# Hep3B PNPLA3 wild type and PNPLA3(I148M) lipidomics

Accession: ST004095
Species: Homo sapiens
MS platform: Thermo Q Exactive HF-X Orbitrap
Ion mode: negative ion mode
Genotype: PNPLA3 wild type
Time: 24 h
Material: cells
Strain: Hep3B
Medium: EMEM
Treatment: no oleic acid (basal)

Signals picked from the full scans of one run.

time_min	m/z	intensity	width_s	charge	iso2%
12.32	226.9782	1.9e5	11	-	-
12.32	299.9191	1.4e5	15	-	-
12.32	271.0161	8.6e4	11	-	-
12.32	877.6453	4.1e4	4	1	-
12.33	241.9961	9.4e4	23	-	-
12.33	344.9791	6.3e4	31	-	-
12.33	1233.7856	6.0e4	6	1	-
12.33	910.5798	5.7e4	11	-	-
12.33	310.9310	5.1e4	17	-	-
12.33	990.5666	4.8e4	10	-	-
12.33	629.4436	4.1e4	13	-	-
12.35	825.6343	2.5e5	13	1	-
12.35	769.5720	1.4e5	14	-	-
12.35	964.5513	9.6e4	8	1	-
12.35	300.0966	7.7e4	25	-	-
12.35	304.9141	5.2e4	12	-	-
12.35	784.5125	4.7e4	17	-	-
12.36	799.5503	3.5e5	7	1	-
12.36	687.4974	3.2e5	12	1	-
12.36	812.5817	3.1e5	9	-	-
12.38	1249.7777	8.9e4	5	1	-
12.38	690.5080	6.5e4	7	-	-
12.38	958.5349	5.0e4	6	-	-
12.39	713.5135	9.6e4	7	-	-
12.39	960.6626	5.7e4	7	-	-
12.39	482.4663	4.4e4	10	-	-
12.41	724.5301	1.0e5	7	-	-
12.41	698.5134	8.5e4	8	1	-
12.41	440.4191	5.3e4	35	-	-
12.41	619.4349	4.7e4	11	-	-
12.42	911.5734	1.7e5	6	1	-
12.42	898.5704	7.6e4	8	-	-
12.42	339.1998	7.6e4	34	-	-
12.42	689.5020	4.1e4	11	-	-
12.43	1207.7677	2.0e5	6	1	-
12.43	857.6020	1.4e5	15	-	-
12.43	229.1444	4.3e4	12	-	-
12.45	946.5805	2.1e5	5	-	-
12.45	762.5669	1.8e5	12	-	-
12.47	801.6137	1.9e5	7	-	-
12.48	914.5361	2.0e5	4	-	-
12.48	1588.1545	1.5e5	6	-	-
12.48	1612.1520	1.5e5	4	-	-
12.48	948.5932	1.3e5	6	-	-
12.49	772.2717	3.5e5	6	-	-
12.49	1537.1799	1.9e5	6	-	-
12.49	1580.1066	1.5e5	3	-	-
12.49	562.5198	1.3e5	5	-	-
12.51	908.5206	3.4e5	7	1	-
12.51	784.9282	3.4e5	7	-	-
12.51	1500.1022	2.8e5	7	-	-
12.51	1614.1657	2.6e5	4	-	-
12.51	773.2599	1.5e5	6	-	-
12.51	892.5408	1.4e5	5	-	-
12.52	778.1466	2.9e5	6	1	-
12.52	1606.1250	2.7e5	5	1	-
12.52	1640.1809	2.0e5	7	1	-
12.52	1638.1668	1.5e5	5	-	-
12.54	796.5484	2.6e5	23	-	-
12.54	883.6179	1.9e5	8	-	-
12.55	1535.1733	3.9e5	8	1	-
12.57	1527.1173	2.8e5	11	-	-
12.59	744.5231	2.1e5	7	-	-
12.59	467.4468	1.6e5	5	-	-
12.61	797.9260	3.5e5	13	-	-
12.61	811.3101	3.0e5	12	-	-
12.61	201.4001	3.0e5	14	-	-
12.61	1526.1131	2.6e5	10	-	-
12.64	1576.1345	3.7e5	7	1	-
12.64	201.3946	3.2e5	17	-	-
12.64	302.8328	1.9e5	25	-	-
12.65	821.5681	3.8e5	16	-	-
12.65	1634.1446	2.5e5	12	-	-
12.65	837.5501	2.1e5	7	-	-
12.65	803.5659	2.0e5	6	-	-
12.65	207.6482	1.6e5	15	-	-
12.65	207.6530	1.2e5	14	-	-
12.68	804.7165	3.8e5	15	-	-
12.70	827.6288	1.8e5	8	-	-
12.70	1623.1383	1.7e5	9	1	-
12.71	918.5552	3.7e5	19	-	-
12.71	1658.1582	2.1e5	7	-	-
12.71	960.5515	1.7e5	15	-	-
12.72	843.5961	2.4e5	15	-	-
12.72	467.4469	1.6e5	6	-	-
12.72	822.5655	1.6e5	14	-	-
12.72	823.6591	1.5e5	8	-	-
12.74	649.5147	3.0e5	13	-	-
12.74	806.0116	2.6e5	6	-	-
12.75	1616.1812	2.9e5	25	-	-
12.75	940.5511	2.7e5	27	-	-
12.77	840.5663	3.6e5	9	-	-
12.77	1450.0822	2.1e5	11	-	-
12.77	900.5854	1.9e5	16	-	-
12.77	652.5144	1.3e5	5	-	-
12.78	760.5154	1.6e5	15	-	-
12.78	1572.1155	1.6e5	7	-	-
12.78	710.9693	1.5e5	10	-	-
12.80	805.0109	3.1e5	5	-	-
12.80	963.6283	1.7e5	7	-	-
12.81	888.5765	2.7e5	8	-	-
12.81	716.1779	2.6e5	7	-	-
12.81	722.1456	1.4e5	6	-	-
12.82	716.8885	2.3e5	5	-	-
12.82	816.5757	1.8e5	17	-	-
12.84	1570.1021	1.6e5	10	1	-
12.84	852.4995	1.5e5	10	-	-
12.84	831.0430	1.2e5	5	-	-
12.85	846.4805	2.5e5	13	-	-
12.85	742.9219	1.5e5	3	-	-
12.87	860.5920	2.6e5	9	-	-
12.87	800.5464	1.8e5	7	-	-
12.87	856.5294	1.4e5	9	-	-
12.88	1614.1653	1.8e5	9	1	-
12.88	1641.1841	1.4e5	5	-	-
12.88	214.1346	1.3e5	16	-	-
12.91	872.4983	2.8e5	8	1	-
12.91	736.6811	2.0e5	6	-	-
12.91	878.5132	1.8e5	7	-	-
12.91	748.4702	1.7e5	5	-	-
12.91	747.5647	1.3e5	5	-	-
12.92	762.5301	1.6e5	3	-	-
12.94	882.6137	3.4e5	28	-	-
12.95	242.9434	1.2e5	12	-	-
12.97	819.5958	1.9e5	4	-	-
12.97	1555.1410	1.7e5	9	-	-
12.98	860.5427	3.5e5	5	-	-
12.98	467.4468	1.4e5	7	-	-
13.00	1044.8567	2.2e5	13	-	-
13.00	325.1844	1.5e5	19	-	-
13.01	1562.1073	2.8e5	11	-	-
13.03	903.5166	2.3e5	14	-	-
13.03	483.4422	2.1e5	8	-	-
13.03	710.6503	1.9e5	34	-	-
13.04	773.7739	3.7e5	6	-	-
13.04	302.8289	2.2e5	17	-	-
13.04	303.2326	1.9e5	8	-	-
13.05	850.5004	3.9e5	9	1	-
13.05	473.2823	2.7e5	16	-	-
13.05	664.5150	2.2e5	8	-	-
13.07	582.5293	3.9e5	17	-	-
13.07	731.6203	1.9e5	9	-	-
13.07	1515.1186	1.5e5	8	-	-
13.08	791.5576	2.7e5	10	-	-
13.08	1075.8854	1.7e5	7	-	-
13.10	709.6464	3.8e5	22	-	-
13.10	701.5842	2.0e5	16	-	-
13.10	802.6132	1.3e5	6	-	-
13.13	652.5133	1.8e5	4	-	-
13.13	808.5896	1.0e5	8	-	-
13.14	1327.8106	2.0e5	7	-	-
13.14	440.4190	7.7e4	34	-	-
13.14	583.5311	4.8e4	21	-	-
13.15	775.5947	1.7e5	9	1	-
13.15	934.5346	9.6e4	22	-	-
13.15	866.5817	8.5e4	16	-	-
13.15	1044.8566	7.9e4	17	-	-
13.15	227.0922	4.5e4	7	-	-
13.15	804.1681	4.2e4	4	-	-
13.17	922.5798	1.8e5	9	-	-
13.17	1591.1689	8.9e4	14	-	-
13.17	804.9992	5.5e4	10	-	-
13.17	1018.8384	5.0e4	14	-	-
13.18	803.5654	1.4e5	11	-	-
13.18	804.6646	1.2e5	14	-	-
13.18	1616.1822	9.6e4	15	-	-
13.18	1140.7258	7.9e4	7	-	-
13.18	1564.1494	6.9e4	10	-	-
13.18	426.4034	5.0e4	17	-	-
13.20	704.5235	2.2e5	9	1	-
13.20	940.5509	1.6e5	27	1	-
13.20	846.5479	1.0e5	23	-	-
13.20	800.5449	7.7e4	7	-	-
13.20	944.5729	6.1e4	15	1	-
13.20	537.5254	5.0e4	5	-	-
13.23	771.5731	2.2e5	12	-	-
13.23	214.3765	1.3e5	12	-	-
13.23	820.5654	6.0e4	18	-	-
13.23	847.5854	5.1e4	11	-	-
13.23	207.6482	4.8e4	17	-	-
13.24	830.4996	1.2e5	17	-	-
13.24	1590.1669	9.3e4	18	-	-
13.24	297.1530	7.2e4	78	-	-
13.26	815.5638	2.8e5	21	1	20
13.26	1510.0826	1.2e5	10	-	-
13.26	834.6030	1.1e5	17	-	-
13.26	821.5668	8.9e4	17	-	-
13.26	831.0347	6.4e4	10	-	-
13.27	1486.0837	2.9e5	5	1	38
13.27	1529.1326	2.8e5	7	1	-
13.27	1379.8412	2.6e5	7	1	-
13.27	1502.1165	1.8e5	10	1	41
13.27	960.5505	1.4e5	19	1	-
13.27	826.5017	1.2e5	6	-	-
13.27	1008.4726	6.7e4	9	-	-
13.27	841.6280	5.9e4	15	-	-
13.27	805.6255	5.8e4	8	-	-
13.27	918.5541	5.6e4	4	-	-
13.27	827.5177	5.3e4	7	-	-
13.27	800.4980	5.2e4	6	-	-
13.27	657.4745	4.6e4	14	-	-
13.27	740.5232	4.3e4	17	-	-
13.29	878.5139	3.7e5	9	1	-
13.29	872.4977	3.0e5	8	1	17
13.29	856.5284	1.7e5	14	1	-
13.29	843.5456	1.3e5	7	1	-
13.29	940.4854	1.2e5	9	1	-
13.29	1596.1173	7.7e4	10	-	-
13.29	761.5166	6.6e4	11	-	-
13.29	924.5081	6.2e4	7	-	-
13.29	1512.0966	5.7e4	8	-	-
13.29	751.5455	4.5e4	8	-	-
13.30	1192.7560	2.4e5	7	1	-
13.30	762.6006	1.9e5	23	-	-
13.30	966.5661	1.8e5	23	-	-
13.30	748.4705	1.3e5	8	-	-
13.30	859.5840	1.2e5	18	-	-
13.30	736.6804	1.1e5	7	-	-
13.30	795.6348	9.6e4	20	-	-
13.30	715.6131	8.9e4	17	-	-
13.30	1508.0682	8.2e4	4	1	-
13.30	1014.4887	5.8e4	9	-	-
13.30	474.2861	5.6e4	13	-	-
13.30	854.5444	5.1e4	9	-	-
13.31	946.5011	1.2e5	11	1	-
13.31	1221.7839	7.6e4	7	1	-
13.31	248.9527	4.8e4	7	-	-
13.31	738.5099	4.7e4	27	-	-
13.31	869.5621	4.1e4	9	-	-
13.33	1480.8894	3.8e5	7	1	43
13.33	801.5724	3.2e5	13	-	-
13.33	853.6441	2.7e5	17	1	12
13.33	803.5725	2.0e5	21	-	-
13.33	1097.8602	1.5e5	12	-	-
13.33	811.5794	1.1e5	18	-	-
13.33	764.5222	6.9e4	16	-	-
13.33	839.6097	6.2e4	17	-	-
13.33	825.6348	6.1e4	15	-	-
13.33	1028.5372	5.7e4	18	1	-
13.33	645.4498	5.7e4	71	-	-
13.33	510.4973	4.3e4	10	-	-
13.34	915.5982	3.1e5	7	1	14
13.34	650.5170	7.6e4	22	-	-
13.36	842.5920	1.6e5	20	1	-
13.36	778.6407	7.8e4	7	-	-
13.36	901.5856	7.6e4	17	-	-
13.37	241.9960	1.1e5	28	-	-
13.37	1019.5379	4.8e4	6	-	-
13.39	957.5691	3.8e5	6	1	18
13.39	815.6052	2.2e5	23	-	-
13.39	829.5835	1.5e5	31	-	-
13.39	1025.5576	9.8e4	6	1	-
13.39	868.6077	8.8e4	30	-	-
13.39	860.5918	6.7e4	7	-	-
13.39	622.5417	6.6e4	8	-	-
13.39	812.5857	6.4e4	11	-	-
13.39	903.5972	6.1e4	8	-	-
13.39	1034.5534	5.9e4	23	-	-
13.39	219.8782	5.3e4	14	-	-
13.39	1675.1711	5.2e4	4	-	-
13.39	914.5517	4.5e4	12	-	-
13.40	1345.7964	9.8e4	5	1	-
13.40	690.5301	6.6e4	6	-	-
13.40	757.6462	4.3e4	56	-	-
13.42	271.0159	8.1e4	13	-	-
13.42	842.5335	7.5e4	7	-	-
13.42	873.6703	7.3e4	11	1	-
13.42	207.0883	6.2e4	80	-	-
13.43	877.5819	1.9e5	8	1	24
13.45	967.5695	9.7e4	26	-	-
13.45	862.5986	9.1e4	19	1	-
13.45	822.5276	9.0e4	9	1	-
13.46	1150.7471	2.9e5	7	1	22
13.46	815.6336	5.1e4	4	-	-
13.48	697.4693	5.1e4	6	-	-
13.49	1353.8250	2.7e5	8	1	35
13.49	848.5433	7.5e4	11	-	-
13.49	1421.8117	4.9e4	6	1	-
13.50	629.4811	6.2e4	7	-	-
13.52	1030.7042	1.3e5	7	1	25
13.52	1454.8756	9.8e4	5	1	31
13.54	786.6113	1.1e5	8	-	-
13.54	904.6203	1.1e5	9	1	-
13.55	212.9788	2.8e5	404	-	-
13.55	860.5586	6.9e4	8	-	-
13.57	704.5236	1.6e5	8	1	-
13.57	1192.7132	7.8e4	8	1	-
13.57	723.4867	6.1e4	9	1	-
13.57	1078.7248	4.7e4	7	1	-
13.58	906.6227	1.4e5	17	1	-
13.58	787.6155	4.9e4	8	-	-
13.58	1247.7985	4.6e4	6	1	-
13.60	762.5661	2.3e5	20	-	-
13.60	655.4964	1.1e5	8	1	-
13.60	955.5690	5.8e4	21	-	-
13.60	277.1445	4.2e4	23	-	-
13.61	1251.7940	3.2e5	7	1	36
13.61	439.4156	2.2e5	94	-	-
13.61	1066.6724	1.5e5	6	1	28
13.61	481.3324	1.5e5	12	-	-
13.61	824.5426	1.3e5	18	1	-
13.61	611.4895	9.3e4	6	1	-
13.61	409.3109	5.1e4	15	-	-
13.61	661.5051	4.3e4	4	-	-
13.63	637.5047	9.6e4	6	1	-
13.63	264.9344	7.0e4	50	-	-
13.63	800.5395	4.2e4	17	-	-
13.63	983.5865	4.2e4	4	-	-
13.64	568.5315	1.2e5	6	1	-
13.64	610.5418	1.1e5	7	-	-
13.64	928.5315	5.1e4	6	-	-
13.66	841.6461	2.3e5	24	1	-
13.66	860.5424	1.8e5	7	-	-
13.66	874.6092	1.2e5	6	1	-
13.66	941.6127	1.0e5	6	-	-
13.66	763.5693	9.8e4	17	-	-
13.66	681.5114	8.5e4	7	1	-
13.66	1542.1465	5.5e4	9	1	-
13.66	598.5418	5.4e4	8	-	-
13.66	948.5502	5.3e4	25	-	-
13.66	762.3848	4.8e4	8	-	-
13.66	1554.1442	4.5e4	5	-	-
13.66	831.6429	4.0e4	20	-	-
13.66	1580.1633	4.0e4	11	-	-
13.67	886.5809	3.8e5	20	1	-
13.67	972.5183	8.6e4	7	-	-
13.67	966.5011	6.8e4	9	1	-
13.67	768.1650	5.3e4	9	1	-
13.69	788.5827	2.6e5	19	1	-
13.69	904.5305	2.2e5	9	1	21
13.69	1464.8935	1.5e5	8	1	52
13.69	898.5151	1.3e5	7	1	-
13.69	882.5421	6.8e4	9	1	-
13.69	866.5165	6.6e4	13	-	-
13.69	1244.7485	5.1e4	7	1	-
13.69	774.8025	5.1e4	5	-	-
13.69	1034.4888	4.6e4	9	-	-
13.69	1040.5050	4.5e4	9	-	-
13.69	1022.5530	4.5e4	26	-	-
13.69	1538.1148	4.4e4	4	1	73
13.70	798.5277	3.2e5	10	1	-
13.70	214.3729	7.3e4	17	-	-
13.70	847.6166	6.9e4	15	-	-
13.70	852.5156	4.8e4	7	-	-
13.70	860.4974	4.4e4	8	-	-
13.72	726.5454	3.4e5	10	1	12
13.72	912.5959	1.2e5	20	1	-
13.72	894.6236	6.2e4	29	-	-
13.72	843.6499	5.2e4	12	-	-
13.72	844.6436	4.7e4	6	-	-
13.73	924.5951	2.4e5	19	1	20
13.73	796.5809	1.6e5	15	-	-
13.73	884.6302	1.6e5	21	-	-
13.73	950.6095	5.5e4	18	-	-
13.73	888.5822	5.3e4	28	-	-
13.73	853.5264	4.5e4	8	-	-
13.75	954.5677	9.9e4	22	-	-
13.76	807.5751	2.8e5	8	1	-
13.76	992.5827	7.6e4	21	1	-
13.78	214.1346	1.4e5	219	-	-
13.79	903.5980	3.2e5	7	1	16
13.79	821.5998	2.1e5	21	1	-
13.79	1367.8395	1.0e5	7	1	30
13.79	885.6319	4.1e4	18	-	-
13.81	1133.7042	8.9e4	12	1	38
13.81	815.6328	8.7e4	15	-	-
13.81	1329.8029	5.6e4	7	1	-
13.81	1075.8850	4.1e4	11	-	-
13.82	344.9790	8.3e4	68	-	-
13.82	1180.7585	6.8e4	8	1	-
13.84	202.9284	5.6e4	43	-	-
13.84	865.6178	5.1e4	27	-	-
13.84	1399.8681	4.8e4	8	1	-
13.85	818.5361	8.9e4	6	1	-
13.87	888.6248	3.9e5	8	1	22
13.87	963.6830	9.9e4	6	1	-
13.87	891.6822	4.8e4	11	-	-
13.87	1248.3099	4.6e4	9	-	-
13.87	703.5481	4.2e4	17	-	-
13.88	1014.7107	1.6e5	7	1	26
13.88	838.5977	1.4e5	16	-	-
13.88	1480.8896	1.3e5	7	1	49
13.88	594.5469	1.1e5	6	1	-
13.88	916.5300	6.0e4	6	1	-
13.88	662.5344	4.8e4	5	-	-
13.90	1438.8785	3.6e5	7	1	35
13.90	848.5424	1.4e5	8	1	-
13.91	564.5361	3.5e5	6	1	9
13.91	627.5321	2.7e5	7	1	12
13.91	866.5904	2.0e5	12	1	-
13.91	962.6788	1.4e5	8	-	-
13.91	868.6064	1.3e5	17	1	-
13.91	724.5208	1.2e5	7	1	-
13.91	1218.7343	7.8e4	7	1	37
13.91	1104.7429	5.4e4	5	-	-
13.91	1249.3086	4.3e4	10	1	-
13.93	600.5132	3.8e5	6	1	30
13.93	840.5759	3.5e5	14	1	-
13.93	777.5639	2.0e5	5	-	-
13.93	816.6180	1.1e5	31	1	-
